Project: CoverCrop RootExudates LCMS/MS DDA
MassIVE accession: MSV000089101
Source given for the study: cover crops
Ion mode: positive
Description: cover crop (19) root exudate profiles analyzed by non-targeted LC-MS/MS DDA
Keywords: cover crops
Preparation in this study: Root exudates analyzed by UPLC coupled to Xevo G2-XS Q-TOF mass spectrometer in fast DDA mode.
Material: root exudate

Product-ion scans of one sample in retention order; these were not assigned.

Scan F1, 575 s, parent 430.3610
mass Abund
311.2934 100
311.3052 40
312.3012 24

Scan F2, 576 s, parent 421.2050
mass Abund
141.0943 25
146.9812 77
155.0350 30
221.0537 31
302.1285 30
321.1399 100
321.1512 82
322.1582 28
335.2021 65
342.1154 28

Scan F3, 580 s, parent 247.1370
mass Abund
107.0626 18
124.0860 100
124.0933 32
124.9892 6
125.0864 5
131.0898 7
135.1140 9
148.0893 7
206.0893 6
207.0259 6

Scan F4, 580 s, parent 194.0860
mass Abund
81.0639 7
107.0414 8
107.0484 21
112.0133 12
135.0433 100
135.0541 16
135.0802 14
135.0917 8
135.0990 18
136.0441 10

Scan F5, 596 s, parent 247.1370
mass Abund
107.0604 5
107.0859 12
118.9320 5
122.0529 4
124.0882 100
125.0920 5
129.0712 11
143.9722 7
145.9964 6
148.0898 9

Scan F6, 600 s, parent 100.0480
mass Abund
58.0260 51
58.0302 28
67.0424 62
69.0315 68
69.0373 100
70.0653 30
70.0699 22
71.0503 30

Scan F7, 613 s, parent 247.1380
mass Abund
74.9415 9
107.0591 12
121.1067 7
124.0864 100
124.0932 29
125.0839 19
148.0865 21
148.0961 17
149.1323 7
150.0954 8

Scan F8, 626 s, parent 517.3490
mass Abund
275.0226 24
279.1850 18
292.8250 43
314.1846 100
340.1414 19
394.1443 22
422.0692 30
510.0135 31

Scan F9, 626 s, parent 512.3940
mass Abund
89.0592 42
133.0885 100
133.0983 22
134.0870 11
177.1126 19
195.1303 8
239.1460 9
283.1799 25
327.1998 26
342.9956 8

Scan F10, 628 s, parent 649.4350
mass Abund
140.0679 28
262.9959 24
271.7935 28
450.9834 39
549.1191 28
568.9813 28
569.3862 25
576.6390 100
579.5372 27
620.9616 48

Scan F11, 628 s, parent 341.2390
mass Abund
85.0101 22
111.0641 13
135.1282 26
161.0830 17
203.0493 31
233.0862 19
281.2823 23
294.1579 15
301.0564 14
301.0811 100

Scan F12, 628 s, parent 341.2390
mass Abund
171.0041 23
179.9105 30
193.0817 20
217.1279 20
234.0551 25
258.0519 20
301.0797 100
301.0927 27
301.1815 28
301.2371 50

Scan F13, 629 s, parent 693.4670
mass Abund
256.8268 35
289.0803 35
483.9405 35
494.8560 33
538.2164 100
550.6942 33
602.8040 33
609.1755 36
616.9903 38
647.7732 36

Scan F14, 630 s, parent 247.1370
mass Abund
107.0570 16
118.9204 6
124.0854 100
124.0957 25
129.0727 8
141.0107 6
145.1066 7
148.0889 21
149.0825 14
219.0658 12

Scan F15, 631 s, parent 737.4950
mass Abund
270.0309 2
502.8625 2
505.7320 2
539.9990 2
586.3658 3
622.9027 2
655.9726 2
737.4993 100

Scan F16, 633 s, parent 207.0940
mass Abund
83.0600 18
83.0665 7
84.9569 48
84.9624 100
97.9596 15
98.9638 54
124.0867 7
124.9681 16
125.9625 6
148.0901 16

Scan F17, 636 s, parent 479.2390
mass Abund
156.0512 47
156.0600 33
157.0650 19
205.0311 16
206.0364 12
317.1619 26
318.1593 100
360.8053 11
367.1344 49
368.1467 25

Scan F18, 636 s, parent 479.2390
mass Abund
156.0527 30
156.0616 31
157.0644 18
205.0276 6
301.1736 15
317.1531 10
317.1663 23
318.1657 100
319.1729 26
367.1370 48

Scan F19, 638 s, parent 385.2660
mass Abund
64.9792 36
195.1079 38
247.0371 39
254.8730 36
268.9786 50
279.1590 66
289.8320 54
299.9951 68
345.2342 50
345.2543 100

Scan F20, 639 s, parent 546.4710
mass Abund
80.9525 85
89.0635 85
91.0582 62
155.0395 68
202.9612 59
257.1390 71
458.3690 71
528.2432 100
528.4821 94
529.4749 85

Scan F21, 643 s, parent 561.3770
mass Abund
182.0679 35
201.0914 28
224.8836 30
300.7812 27
351.0090 27
357.1430 27
439.8134 43
463.1917 38
492.9586 25
561.3691 100

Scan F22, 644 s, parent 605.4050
mass Abund
133.0846 63
147.0043 37
306.2479 37
387.1628 37
407.0651 38
430.1797 44
501.1872 42
540.1834 100
558.4712 46
587.2145 40

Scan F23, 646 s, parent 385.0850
mass Abund
137.0651 85
139.0696 85
143.0162 57
193.0954 52
194.0897 65
214.8981 55
300.2275 82
303.2202 65
342.2151 52
345.1860 100

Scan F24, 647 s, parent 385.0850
mass Abund
121.0243 36
173.0775 69
179.0685 47
200.8796 42
267.1068 51
273.0326 42
287.1707 36
303.0028 40
343.2329 100
345.2217 40

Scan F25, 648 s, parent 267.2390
mass Abund
80.9729 16
83.0878 8
95.0878 11
98.9861 100
109.1111 9
119.0624 8
123.1242 12
131.0962 9
147.0928 9
163.0814 12

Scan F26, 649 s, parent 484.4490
mass Abund
175.0534 6
255.2219 12
255.2355 36
256.2648 100
256.2758 24
257.2643 11
257.2740 6
281.0818 7
322.8328 17
448.2084 6

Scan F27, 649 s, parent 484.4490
mass Abund
181.9569 7
255.2214 24
255.2346 92
255.2529 15
256.2337 12
256.2631 100
274.2739 9
283.2686 14
327.1893 10
332.0389 8

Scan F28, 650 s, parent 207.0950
mass Abund
83.0589 7
83.0693 4
84.9550 24
84.9608 100
97.9515 5
97.9608 4
98.9631 6
124.0877 20
124.9675 4
148.0873 12

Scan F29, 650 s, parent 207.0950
mass Abund
83.0605 10
84.9598 100
97.9592 7
98.9586 19
98.9631 37
124.0860 19
124.9696 20
125.9738 6
148.0897 21
165.1127 9

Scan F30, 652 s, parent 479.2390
mass Abund
81.0756 13
156.0525 44
156.0601 21
183.0833 10
206.0377 12
317.1570 20
318.1627 100
319.1620 9
319.1771 20
367.1384 26

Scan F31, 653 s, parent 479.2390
mass Abund
156.0549 65
157.0657 16
183.0823 10
187.0244 10
205.0288 12
317.1559 26
318.1636 100
319.1681 28
343.2392 7
367.1364 62

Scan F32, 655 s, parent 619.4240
mass Abund
123.1219 52
480.0577 44
516.8146 41
522.4323 100
539.7944 47

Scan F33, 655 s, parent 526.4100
mass Abund
89.0565 23
89.0637 24
133.0864 100
133.0934 35
177.1126 37
220.1068 6
221.1406 12
265.1802 7
327.1907 10
327.2036 36

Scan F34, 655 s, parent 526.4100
mass Abund
89.0631 16
133.0844 100
133.0932 41
177.1125 33
177.1257 10
183.2034 10
239.1456 10
239.1551 16
240.1522 8
327.2064 58

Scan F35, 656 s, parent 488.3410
mass Abund
161.0280 65
220.9495 90
242.8570 100
411.1888 71
478.7849 63

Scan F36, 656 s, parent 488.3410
mass Abund
80.9518 79
366.1426 76
401.0099 100
478.9487 97

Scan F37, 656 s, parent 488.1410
mass Abund
312.6871 100
447.1910 72

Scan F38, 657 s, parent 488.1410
mass Abund
229.0079 41
305.1640 100
415.1961 43

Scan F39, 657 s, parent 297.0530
mass Abund
79.0580 11
95.0858 8
124.1202 8
248.9889 47
256.2650 12
265.0133 32
265.0251 100
266.0315 25
281.0549 55
282.0490 25

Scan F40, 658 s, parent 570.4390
mass Abund
89.0538 16
89.0599 52
133.0865 100
175.0401 11
177.1141 32
178.1230 20
228.9884 8
265.1687 7
371.2256 30
371.2403 30

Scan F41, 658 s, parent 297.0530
mass Abund
114.0945 14
174.8620 11
248.9933 25
249.9942 13
256.2641 31
257.2679 11
265.0245 100
266.0217 27
281.0536 73
282.0500 22

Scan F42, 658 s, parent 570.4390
mass Abund
85.1020 11
89.0627 36
133.0863 100
168.9511 17
177.1121 31
283.1805 18
334.1195 11
371.2281 17
371.2380 46
473.0833 12

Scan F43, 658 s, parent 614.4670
mass Abund
89.0600 23
89.0658 10
133.0881 100
177.1080 25
177.1226 7
344.1249 8
385.1725 7
415.2532 32
415.2727 11
416.2713 12

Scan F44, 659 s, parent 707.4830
mass Abund
95.0845 84
215.0781 96
398.8423 84
521.2614 76
585.9695 100
590.2957 84
606.4946 92
640.0605 76
695.0616 92

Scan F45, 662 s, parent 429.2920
mass Abund
118.9031 43
152.1197 100
162.0424 38
199.1396 41
275.1271 50
281.1339 50
301.1412 39
315.1586 55
344.2306 43
418.0857 39

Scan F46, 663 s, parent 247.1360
mass Abund
77.0426 8
88.0204 9
93.0676 9
95.0538 7
107.0606 18
124.0831 69
124.0914 100
125.0878 11
125.0980 12
190.1250 15

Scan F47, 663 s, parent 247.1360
mass Abund
83.0604 17
107.0845 5
124.0887 100
131.0861 4
135.1144 4
141.0099 6
145.1017 6
146.1056 6
148.0873 16
207.0335 4

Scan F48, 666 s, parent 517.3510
mass Abund
107.9732 45
175.0332 50
182.0420 100
230.0855 41
297.1757 52
317.9008 41
376.0171 61
395.7795 77
422.9994 86
435.0782 68

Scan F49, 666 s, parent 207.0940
mass Abund
83.0617 28
84.9605 100
98.9609 26
98.9669 9
124.0836 17
124.0929 25
124.9588 15
124.9674 24
148.0814 23
148.0930 10

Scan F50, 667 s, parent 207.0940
mass Abund
83.0616 37
84.0503 13
84.9611 100
98.9589 15
98.9648 8
124.0877 37
124.9674 9
125.9756 12
148.0855 27
148.0970 26

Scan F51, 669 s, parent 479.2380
mass Abund
156.0558 55
157.0658 29
165.0910 16
205.0324 20
287.1319 14
318.1612 100
318.1754 62
319.1719 21
320.1657 13
367.1295 74

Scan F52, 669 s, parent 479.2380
mass Abund
156.0568 26
156.0640 26
157.0632 40
205.0344 12
317.1434 20
318.1621 100
319.1672 28
367.1340 59
367.1504 27
398.1122 14

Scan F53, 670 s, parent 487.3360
mass Abund
90.0662 91
133.0218 64
206.8917 100
275.1173 73
287.0005 73
319.2629 64
364.2001 82
374.0197 73
383.1523 64
404.9586 61

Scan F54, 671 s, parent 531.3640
mass Abund
74.0997 100
149.9676 36
251.0902 36
271.9977 36
323.2452 34
358.1500 34
384.9319 44
389.0632 39
408.9262 41
418.4285 31

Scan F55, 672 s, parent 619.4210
mass Abund
111.0651 100
119.9631 100
259.1376 90
325.0480 55
399.6717 64
419.0569 52
420.9664 71
432.9621 60
522.3391 100
537.9850 50

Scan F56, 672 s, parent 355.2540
mass Abund
81.0711 25
119.0495 27
144.0080 26
207.1347 38
210.8635 32
254.8711 100
255.8682 56
259.2171 59
273.1640 49
295.1944 35

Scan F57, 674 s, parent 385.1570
mass Abund
163.1579 61
187.0052 63
187.1405 43
195.2162 100
227.0242 56
246.1432 91
327.2131 50
336.2196 46
339.0575 61
344.1973 67

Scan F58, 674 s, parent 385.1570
mass Abund
141.0663 69
190.9098 77
217.1029 69
231.9482 100
239.1667 77
271.1956 96
273.1100 73
277.1792 85
303.2224 73

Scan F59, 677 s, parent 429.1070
mass Abund
119.9565 100
133.0990 44
158.9829 31
189.0098 39
243.1723 76
244.0688 42
298.9208 36
320.1837 34
323.0825 39
368.1289 47

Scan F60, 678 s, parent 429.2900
mass Abund
69.0717 36
213.0423 26
219.9091 36
220.1057 26
221.1086 26
249.1456 30
339.2123 27
366.2319 27
395.3084 100
411.3096 31

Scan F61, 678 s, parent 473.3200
mass Abund
107.9654 53
181.0050 100
217.0274 61
260.0547 45
270.9221 51
330.1400 57
364.1221 94
390.8566 49
422.3777 51
455.3198 45

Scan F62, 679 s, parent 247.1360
mass Abund
83.0581 8
120.9708 4
120.9755 7
122.0922 5
124.0862 100
124.0939 37
148.0864 22
161.1115 5
175.1117 5
189.1217 4

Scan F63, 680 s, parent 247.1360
mass Abund
83.0658 7
107.0610 11
124.0868 100
124.0933 27
124.1248 5
147.0395 8
148.0823 11
148.0903 19
149.1020 6
165.1127 7

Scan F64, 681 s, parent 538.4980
mass Abund
171.1011 4
256.2667 100
257.2654 10
272.2566 4
297.9798 4
305.1555 4
309.2803 21
310.2813 4
310.3022 5
346.1259 4

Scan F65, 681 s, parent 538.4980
mass Abund
102.0938 6
163.9551 6
256.2648 100
257.2674 22
309.2857 63
323.8022 5
350.9713 12
376.8883 6
479.3287 5
498.7426 9

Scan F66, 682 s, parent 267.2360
mass Abund
55.0460 6
69.0737 10
80.9726 6
81.0705 15
95.0569 10
98.9841 100
98.9927 13
123.1195 15
170.1192 10
252.1689 7

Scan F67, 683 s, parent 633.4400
mass Abund
236.8507 35
260.9584 63
346.1450 90
443.9613 46
473.1465 100
492.9019 37
504.3676 35
531.2346 37
534.3354 42
575.4413 48

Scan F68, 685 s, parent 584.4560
mass Abund
89.0569 27
133.0832 38
133.0922 40
133.0996 8
177.1114 16
178.1205 8
280.9643 10
371.2263 100
404.1429 8
449.8166 12

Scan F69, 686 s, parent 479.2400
mass Abund
156.0557 53
157.0611 45
183.0814 33
318.1528 40
318.1669 100
319.1626 26
319.1782 29
366.1244 25
367.1198 34
367.1393 62

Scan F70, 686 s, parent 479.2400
mass Abund
133.0918 16
156.0593 82
157.0560 19
157.0669 13
205.0377 11
206.0339 25
318.1649 100
319.1624 33
367.1401 65
403.9099 10

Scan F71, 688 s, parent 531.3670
mass Abund
80.0327 66
158.0666 87
194.1159 62
245.0671 75
301.0718 62
308.9703 66
455.1251 75
471.9920 84
491.0811 81
522.8130 100

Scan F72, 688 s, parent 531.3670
mass Abund
179.1042 86
302.1798 68
313.1331 64
322.9676 64
331.1878 79
347.2061 100
350.2912 89
355.7758 82
441.2448 93
491.0125 75

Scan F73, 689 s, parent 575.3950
mass Abund
111.1205 65
124.1202 61
161.8106 97
243.2235 81
262.9586 100
341.1620 65
359.2012 65
365.9499 65
417.2212 65
532.3437 61

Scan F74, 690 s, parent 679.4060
mass Abund
354.9984 94
390.0311 76
418.8657 85
421.1252 70
441.7332 79
442.2606 76
598.9577 73
620.1385 100
626.0317 88
638.2814 70

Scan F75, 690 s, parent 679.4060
mass Abund
185.0563 45
383.0152 47
463.1272 100
479.2013 72
544.9256 90
666.7736 75
676.8818 47

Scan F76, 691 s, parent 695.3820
mass Abund
343.0787 68
396.1990 62
417.2923 62
463.9923 100
566.1071 65
575.4968 62
591.0187 68
604.0189 88
610.8854 65
616.3731 77

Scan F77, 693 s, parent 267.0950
mass Abund
80.9771 29
81.0732 5
95.0867 18
98.9844 100
126.1009 6
136.0615 7
155.1313 7
164.0768 5
208.1692 7
225.1526 5

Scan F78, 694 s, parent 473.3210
mass Abund
71.0529 46
132.9921 30
207.9577 36
217.0811 32
221.1949 35
275.0862 49
351.1325 35
353.3069 35
456.3489 35
473.3214 100

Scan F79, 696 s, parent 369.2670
mass Abund
99.0866 39
137.0629 51
184.0495 48
193.1572 47
213.0871 100
235.1279 68
263.2498 64
287.1644 41
295.1617 100
295.1775 49

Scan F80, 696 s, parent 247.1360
mass Abund
83.0635 5
100.9805 4
107.0598 8
107.0664 5
107.0733 6
124.0864 100
125.0904 4
148.0909 22
160.1142 4
164.9420 19

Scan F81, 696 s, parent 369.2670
mass Abund
80.9545 55
140.0408 54
151.0689 34
193.0921 100
221.1084 42
235.1276 50
311.1788 51
324.1499 61
335.2294 43
350.1943 62

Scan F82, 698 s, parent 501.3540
mass Abund
235.1056 25
277.1572 74
295.1785 45
325.1682 42
333.9647 100
334.0026 27
354.1175 27
381.1910 29
387.9127 29
452.0463 45

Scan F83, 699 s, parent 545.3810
mass Abund
83.0522 29
175.0713 25
244.8755 35
263.2443 100
302.2192 28
329.2057 26
461.1438 26
463.1024 31
476.1584 26
500.2778 25

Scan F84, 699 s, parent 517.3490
mass Abund
120.9632 56
121.0195 54
161.1396 100
165.0527 64
192.0327 59
205.0804 54
301.1690 62
334.1596 56
336.9723 59
347.9248 72

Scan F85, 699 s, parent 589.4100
mass Abund
129.0884 40
220.1791 40
231.0938 34
243.0366 67
273.1479 43
352.0044 36
414.1262 73
467.0489 100
502.2847 54
502.3463 91

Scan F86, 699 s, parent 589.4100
mass Abund
203.0336 29
231.9644 100
251.0889 25
317.1713 24
317.1876 27
334.0621 27
449.9779 22
455.3169 22
478.4333 45
492.3300 24

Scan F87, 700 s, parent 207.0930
mass Abund
66.0342 14
83.0611 31
83.0683 20
84.9613 100
98.9600 24
124.0887 62
124.0938 16
124.9660 16
148.0819 19
148.0894 45

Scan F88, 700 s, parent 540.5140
mass Abund
89.0594 24
133.0851 22
177.1238 15
219.1047 21
256.2691 100
283.2587 35
284.3074 21
311.3014 84
312.3089 27
314.3463 16

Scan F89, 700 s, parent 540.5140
mass Abund
89.0600 48
133.0845 100
177.1197 28
178.1098 32
220.1235 44
256.2681 33
308.9106 31
311.2910 39
419.1136 46
458.8932 44

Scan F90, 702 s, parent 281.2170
mass Abund
70.0790 6
83.0852 12
85.0291 100
85.0362 22
91.0550 12
93.0734 7
95.0876 18
121.1020 7
121.1119 7
125.1008 9

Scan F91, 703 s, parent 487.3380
mass Abund
221.1745 61
305.1464 58
355.0816 100
365.9535 64
370.1442 70

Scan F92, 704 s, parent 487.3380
mass Abund
126.9763 38
175.1453 27
176.1087 30
215.1353 38
229.1539 36
235.1222 27
287.1006 100
308.2720 27
320.0966 33
389.0582 30

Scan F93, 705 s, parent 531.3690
mass Abund
233.8524 26
259.0985 38
331.9781 28
357.2444 32
425.2495 33
439.7701 26
472.9895 26
486.3554 29
491.2334 100
503.3193 29

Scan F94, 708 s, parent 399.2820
mass Abund
124.9900 32
133.0878 35
209.1205 41
251.1222 37
277.2258 35
339.1592 62
381.1967 60
382.2049 32
382.3009 100
391.4049 50

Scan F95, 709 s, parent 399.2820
mass Abund
80.9518 80
116.0494 40
119.0876 57
216.1374 38
231.0675 64
269.0515 53
316.1694 100
341.1315 36
381.2033 64
382.3033 74

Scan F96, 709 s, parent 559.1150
mass Abund
121.1010 61
158.9699 85
167.9342 73
246.1014 58
256.2670 85
316.9161 58
349.0532 55
471.8192 61
477.9654 100
492.2383 94

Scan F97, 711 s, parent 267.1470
mass Abund
80.9759 20
90.9782 7
95.0869 12
97.1008 7
98.9857 100
135.0493 10
185.8821 5
221.1145 7
223.1038 8
237.1381 6

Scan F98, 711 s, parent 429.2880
mass Abund
90.9818 47
152.1139 51
158.9678 63
219.1372 47
285.1086 53
344.9258 60
370.2426 49
373.0841 58
389.2910 51
412.3268 100

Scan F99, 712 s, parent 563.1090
mass Abund
161.0230 62
163.1472 40
242.9911 54
254.0637 42
279.1247 56
280.9463 40
288.9914 52
393.2538 48
441.8017 100
481.7152 42

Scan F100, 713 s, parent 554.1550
mass Abund
207.0295 5
223.0660 38
267.0028 20
268.0012 4
281.0507 17
355.0714 100
356.0698 23
371.0989 13
371.1120 4
372.1015 5

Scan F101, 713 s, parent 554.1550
mass Abund
207.0366 6
223.0653 27
224.0682 6
267.0021 16
281.0507 19
282.0503 5
355.0698 100
356.0720 29
371.0980 8
371.1090 12

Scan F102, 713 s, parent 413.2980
mass Abund
93.0739 54
110.1031 51
201.0930 83
239.1222 78
240.8379 76
260.2070 54
261.0696 56
267.0242 100
298.0832 54
315.2000 85

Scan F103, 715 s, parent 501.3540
mass Abund
130.0409 67
147.0010 56
201.1198 64
236.0507 64
242.8447 64
256.2469 64
379.8012 100
417.2286 58
461.2331 72
466.0822 58

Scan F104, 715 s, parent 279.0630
mass Abund
173.0516 2
201.0468 100
202.0514 10

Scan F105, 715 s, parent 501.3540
mass Abund
184.8889 34
206.8997 100
229.9309 22
231.0656 44
247.0543 32
277.1526 28
295.1830 97
331.1238 23
354.9943 30
379.7912 26

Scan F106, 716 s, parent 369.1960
mass Abund
165.0947 35
197.0810 38
205.1364 100
217.1321 33
221.1107 33
221.1471 36
287.1045 35
309.1742 44
327.0898 47
328.0825 38

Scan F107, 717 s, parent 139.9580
mass Abund
57.9383 12
58.0339 6
69.0280 5
70.0584 5
80.9654 4
80.9718 9
98.0585 15
98.9639 9
100.0781 100
123.0796 6

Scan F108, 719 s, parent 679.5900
mass Abund
129.0972 43
147.1139 33
280.2779 49
312.9641 66
383.3326 80
429.0936 44
474.6944 40
598.9716 34
601.3839 100
644.1783 52

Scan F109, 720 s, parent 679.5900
mass Abund
129.0997 5
248.0728 5
383.3214 11
384.3301 5
394.2985 5
658.3893 6
661.5970 12
662.4654 6
679.5946 100

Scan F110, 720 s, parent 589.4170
mass Abund
389.0319 67
538.5272 100
554.3165 74
555.8922 93
578.4540 70

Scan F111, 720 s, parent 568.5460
mass Abund
235.2034 15
283.2578 22
312.3275 100
336.2328 16
338.3483 17
357.9926 38
390.0448 15
404.1449 22
435.7928 17
525.2711 16

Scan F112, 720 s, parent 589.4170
mass Abund
164.9433 27
250.9491 20
254.9822 22
283.2397 22
301.1142 24
450.2225 42
526.2013 26
542.3646 100
563.0551 21
587.4283 26

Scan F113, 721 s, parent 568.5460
mass Abund
107.9723 39
133.0860 36
193.1079 47
284.3022 75
304.2223 33
312.3189 29
313.3320 29
391.2762 100
401.1820 31
418.3644 30

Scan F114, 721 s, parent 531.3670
mass Abund
126.9753 100
229.0836 74
254.1582 56
263.0557 79
273.0690 62
275.0192 59
352.9599 88
420.0247 76
421.8565 59
468.1353 65

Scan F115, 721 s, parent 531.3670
mass Abund
80.9478 100
187.0786 51
203.0618 51
217.1078 80
305.1249 47
345.9847 44
349.1641 60
397.0907 80
471.0871 51
473.0380 67

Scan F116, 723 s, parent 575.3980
mass Abund
97.9534 79
120.9896 100
292.1217 58
300.9790 58
315.1981 91
317.1983 76
317.2237 67
340.1558 55

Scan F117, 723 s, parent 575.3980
mass Abund
297.2989 11
298.2388 11
301.2108 12
468.2373 10
506.1358 11
544.0036 13
575.3945 100

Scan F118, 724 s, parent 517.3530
mass Abund
297.1115 82
325.0852 100
327.1924 82
334.1106 76
418.2462 56
418.2698 53
419.2550 68
